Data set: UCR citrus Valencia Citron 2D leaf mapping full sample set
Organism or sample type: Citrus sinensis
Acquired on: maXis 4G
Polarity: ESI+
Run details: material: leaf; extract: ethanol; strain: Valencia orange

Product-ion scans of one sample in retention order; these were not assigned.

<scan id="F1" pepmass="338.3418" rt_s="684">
<masses>85.103 86.054 93.062 97.064 97.101 114.092 139.110 153.130 177.179 182.194 209.191 237.223 254.243 257.787 268.264 280.901 321.323 338.344</masses>
<heights>5 5 5 7 10 5 9 5 5 7 5 5 5 5 7 5 10 100</heights>
</scan>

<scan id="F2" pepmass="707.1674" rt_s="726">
<masses>239.092 241.105 259.094 259.128 285.011 355.063 356.070 358.072 364.926 372.096 396.817 416.020 441.907 447.132 448.102 619.338 647.477 707.168</masses>
<heights>6 7 4 4 8 3 5 3 4 5 3 4 4 4 4 5 4 100</heights>
</scan>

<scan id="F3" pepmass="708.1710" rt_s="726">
<masses>135.086 225.879 286.009 302.059 345.149 363.018 374.074 374.101 400.926 448.116 475.873 476.664 526.764 568.993 585.453 646.621 705.453 708.172</masses>
<heights>4 3 5 3 4 4 3 3 4 3 3 3 3 3 3 3 6 100</heights>
</scan>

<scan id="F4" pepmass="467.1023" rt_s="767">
<masses>115.041 173.989 179.867 211.046 226.043 231.056 249.102 295.893 296.925 347.049 426.249 427.997 451.119 452.338 465.417 467.101</masses>
<heights>6 4 4 3 2 3 3 3 3 3 4 4 3 3 2 100</heights>
</scan>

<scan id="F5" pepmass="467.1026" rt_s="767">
<masses>87.978 113.061 123.044 425.019 452.822 467.101</masses>
<heights>8 9 6 6 7 100</heights>
</scan>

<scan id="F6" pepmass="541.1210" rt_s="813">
<masses>149.045 152.046 167.050 168.040 196.099 283.049 285.036 299.065 301.061 346.970 357.154 417.029 505.104 506.117 508.112 539.161 539.416 541.119</masses>
<heights>3 4 4 3 3 8 4 7 6 5 3 3 5 4 4 5 3 100</heights>
</scan>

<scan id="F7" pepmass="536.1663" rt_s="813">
<masses>147.064 239.093 281.047 282.051 283.046 299.062 300.059 301.057 344.979 359.032 415.036 503.105 504.108 505.098 519.135 520.134 521.138 536.162</masses>
<heights>18 14 19 15 12 100 20 15 19 14 22 75 19 12 52 32 21 73</heights>
</scan>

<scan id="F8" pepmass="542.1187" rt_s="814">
<masses>123.039 173.977 174.102 196.078 209.077 215.998 218.088 226.989 283.044 299.066 300.052 302.058 376.031 504.082 508.096 520.885 522.147 542.118</masses>
<heights>4 4 4 4 4 6 4 5 6 5 6 6 4 4 4 3 12 100</heights>
</scan>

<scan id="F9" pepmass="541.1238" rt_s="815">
<masses>150.061 225.060 231.201 267.120 280.875 282.266 285.036 296.891 300.073 301.068 303.052 395.912 417.035 497.286 505.097 522.125 539.428 541.123</masses>
<heights>7 9 8 9 9 12 7 11 22 12 8 7 11 12 19 10 13 100</heights>
</scan>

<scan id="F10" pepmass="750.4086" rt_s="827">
<masses>318.045 333.064 449.145 471.129 471.153 473.158 487.187 490.189 653.307 693.346 694.352 695.352 709.378 709.501 710.389 711.375 712.386 747.331</masses>
<heights>5 5 5 5 5 4 7 4 4 20 11 11 100 5 23 27 13 4</heights>
</scan>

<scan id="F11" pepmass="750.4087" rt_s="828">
<masses>219.095 255.042 300.027 317.033 331.152 471.151 487.182 489.171 521.226 654.325 693.341 694.352 695.346 696.363 709.383 710.386 711.380 712.388</masses>
<heights>9 4 4 4 4 4 4 5 4 5 15 9 6 4 100 46 40 12</heights>
</scan>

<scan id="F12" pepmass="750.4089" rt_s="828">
<masses>219.087 331.147 333.073 387.208 471.156 473.143 487.157 637.289 653.322 693.349 694.349 695.348 709.382 710.388 711.380 712.383 713.387 750.401</masses>
<heights>2 6 1 3 2 2 1 2 2 6 4 4 100 39 38 13 1 2</heights>
</scan>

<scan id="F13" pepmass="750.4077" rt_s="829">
<masses>147.118 219.094 315.058 331.145 333.069 387.213 471.147 473.149 487.182 693.355 694.358 695.354 709.381 710.386 711.380 712.385 713.380 750.403</masses>
<heights>2 2 2 2 2 1 3 2 3 7 4 5 100 38 39 15 2 4</heights>
</scan>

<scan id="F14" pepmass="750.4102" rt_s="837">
<masses>219.091 319.034 331.148 471.148 473.159 487.182 506.194 579.854 693.340 694.354 695.354 696.345 709.378 710.323 710.383 711.376 712.382 713.349</masses>
<heights>6 4 7 4 4 6 4 3 9 6 9 4 100 5 48 36 16 3</heights>
</scan>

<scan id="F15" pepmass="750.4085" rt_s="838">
<masses>145.914 215.995 219.092 273.924 316.855 331.135 404.207 471.163 487.181 653.322 692.800 693.357 695.367 709.380 710.382 711.385 712.373 713.377</masses>
<heights>5 4 11 5 5 5 5 7 8 5 4 27 8 100 28 37 15 6</heights>
</scan>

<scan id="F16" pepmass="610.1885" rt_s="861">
<masses>147.067 149.046 221.082 239.096 265.019 267.001 268.978 281.052 285.012 286.010 299.063 344.976 355.069 356.068 357.066 373.084 418.988 610.191</masses>
<heights>34 18 20 42 20 19 23 21 41 30 61 20 100 39 14 14 19 59</heights>
</scan>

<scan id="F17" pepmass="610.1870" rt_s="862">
<masses>149.045 167.055 221.082 239.096 240.093 267.001 281.052 285.009 299.063 300.065 301.065 344.981 355.072 356.069 357.070 402.971 415.042 610.186</masses>
<heights>13 9 8 34 9 9 18 21 29 10 9 9 96 34 17 9 11 100</heights>
</scan>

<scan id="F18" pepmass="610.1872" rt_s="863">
<masses>149.048 167.055 221.083 225.043 239.094 267.001 281.053 285.013 299.062 355.071 356.078 357.069 400.982 418.994 489.058 577.126 578.126 610.185</masses>
<heights>9 7 20 5 24 12 11 13 21 100 22 15 6 10 10 16 7 81</heights>
</scan>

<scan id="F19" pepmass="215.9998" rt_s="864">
<masses>80.950 87.978 90.973 96.918 148.090 163.968 172.991 173.961 173.988 174.104 178.972 192.981 216.001</masses>
<heights>11 66 9 7 15 7 9 9 100 5 4 4 16</heights>
</scan>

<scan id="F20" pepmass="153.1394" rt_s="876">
<masses>153.055 153.109 153.139</masses>
<heights>3 11 100</heights>
</scan>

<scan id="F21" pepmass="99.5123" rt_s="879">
<masses>78.998 88.004 88.103 89.002 91.988 92.003 97.009 98.009</masses>
<heights>53 63 10 43 12 11 100 13</heights>
</scan>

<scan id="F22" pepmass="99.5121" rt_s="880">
<masses>74.936 78.998 79.994 83.996 88.003 89.002 89.942 90.947 91.997 94.943 97.010 98.009</masses>
<heights>5 56 10 25 81 72 9 10 11 11 100 53</heights>
</scan>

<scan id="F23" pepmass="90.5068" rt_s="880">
<masses>77.998 78.998 79.996 81.110 83.993 84.993 87.004 88.004 89.002</masses>
<heights>6 49 2 1 5 2 7 100 19</heights>
</scan>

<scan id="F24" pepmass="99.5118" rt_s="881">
<masses>74.936 78.997 82.996 87.003 88.003 89.002 92.946 93.954 96.010 97.009 98.008</masses>
<heights>9 8 9 34 71 20 6 8 15 100 26</heights>
</scan>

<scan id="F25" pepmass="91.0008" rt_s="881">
<masses>74.936 78.998 79.996 83.996 88.004 89.002 91.000</masses>
<heights>2 25 10 13 100 21 3</heights>
</scan>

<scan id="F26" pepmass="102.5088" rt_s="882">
<masses>79.018 81.995 82.989 88.022 91.000 92.001 94.002 95.004 96.945 97.028 100.033</masses>
<heights>88 9 12 100 52 9 10 9 8 18 4</heights>
</scan>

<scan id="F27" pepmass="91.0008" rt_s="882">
<masses>78.998 79.017 79.994 81.002 86.004 87.004 87.981 88.003 89.000</masses>
<heights>32 9 14 4 7 30 6 100 31</heights>
</scan>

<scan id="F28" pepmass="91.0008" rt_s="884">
<masses>77.996 78.998 79.017 83.995 84.998 87.005 88.003 88.022 89.002</masses>
<heights>8 18 10 7 13 34 100 26 26</heights>
</scan>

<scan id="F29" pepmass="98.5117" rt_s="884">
<masses>77.999 78.999 82.993 87.003 88.008 89.000 93.003 95.011 96.009 97.007</masses>
<heights>33 12 13 100 15 14 13 16 88 22</heights>
</scan>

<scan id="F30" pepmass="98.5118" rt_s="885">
<masses>74.936 78.000 86.006 87.004 88.005 88.023 90.943 96.009</masses>
<heights>4 21 5 100 14 7 8 46</heights>
</scan>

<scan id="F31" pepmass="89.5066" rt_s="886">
<masses>77.999 78.998 81.999 82.996 86.006 87.004 87.082 88.004</masses>
<heights>19 2 1 4 9 100 1 6</heights>
</scan>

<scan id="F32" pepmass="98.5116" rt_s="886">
<masses>77.998 82.997 86.006 87.003 88.002 88.021 90.008 90.945 96.008 96.999 97.010</masses>
<heights>27 8 10 100 18 7 10 13 79 8 9</heights>
</scan>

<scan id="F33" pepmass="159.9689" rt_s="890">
<masses>88.930 90.947 90.962 99.977 100.931 101.965 114.937 115.977 117.937 121.968 123.961 128.952 131.961 133.959 135.951 146.959 153.956 159.968</masses>
<heights>17 38 15 13 16 30 14 22 28 25 46 100 24 21 21 40 43 65</heights>
</scan>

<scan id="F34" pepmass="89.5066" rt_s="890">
<masses>77.998 79.017 82.996 86.006 87.004 87.101 88.005</masses>
<heights>23 2 2 9 100 1 3</heights>
</scan>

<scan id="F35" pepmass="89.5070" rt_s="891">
<masses>77.000 77.943 77.999 78.999 79.019 82.996 85.028 86.006 86.052 87.004 88.004</masses>
<heights>1 1 36 1 3 4 2 2 1 100 1</heights>
</scan>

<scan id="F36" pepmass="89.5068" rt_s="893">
<masses>77.001 77.999 82.997 86.006 87.004 88.004</masses>
<heights>3 25 4 6 100 2</heights>
</scan>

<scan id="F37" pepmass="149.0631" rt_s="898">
<masses>74.931 79.051 82.954 84.935 84.960 90.949 96.942 105.036 105.961 106.988 118.950 118.974 123.964 125.972 127.956 133.958 134.963 141.962</masses>
<heights>8 8 9 9 16 9 9 11 9 7 8 8 100 8 8 46 8 9</heights>
</scan>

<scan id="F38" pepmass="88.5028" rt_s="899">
<masses>77.997 82.994</masses>
<heights>100 34</heights>
</scan>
